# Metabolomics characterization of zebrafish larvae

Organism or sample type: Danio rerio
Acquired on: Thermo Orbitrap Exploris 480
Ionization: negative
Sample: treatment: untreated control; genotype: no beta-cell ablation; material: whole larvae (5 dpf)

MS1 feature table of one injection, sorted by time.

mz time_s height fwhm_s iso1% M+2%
171.066 302 4.0e5 22 - -
293.176 302 1.7e5 134 - -
293.151 302 8.2e4 25 - -
232.925 302 8.0e4 3 - -
161.017 302 7.4e4 13 - -
111.020 302 7.0e4 19 - -
391.032 302 6.9e4 5 - -
140.986 303 3.5e5 81 - -
786.508 304 2.8e5 30 53 -
119.035 304 1.3e5 22 - -
143.046 307 7.9e4 20 - -
257.206 307 7.4e4 18 - -
144.049 308 7.2e5 19 - -
127.001 308 9.1e4 52 - -
833.544 308 6.4e4 37 - -
148.062 309 8.7e4 24 - -
245.114 309 7.8e4 19 - -
134.047 310 4.0e5 20 - -
220.065 310 1.0e5 24 - -
192.990 310 8.9e4 15 - -
135.024 310 7.6e4 8 - -
158.046 310 6.7e4 50 - -
99.009 311 5.3e5 15 - -
103.004 311 2.2e5 13 - -
135.037 312 7.6e4 5 - -
291.099 312 1.6e5 26 - -
227.104 312 1.4e5 19 - -
143.039 312 1.1e5 8 - -
293.052 314 1.7e5 14 - -
181.072 314 1.7e5 15 - -
302.057 314 8.1e4 13 - -
180.013 315 6.9e4 15 - -
143.033 316 3.7e5 20 - -
171.008 316 3.0e5 17 - -
173.005 316 1.3e5 18 - -
136.892 316 9.2e4 17 - -
194.906 316 7.4e4 4 - -
747.566 316 1.5e5 39 - -
143.039 316 1.4e5 11 - -
837.598 316 6.8e4 14 - -
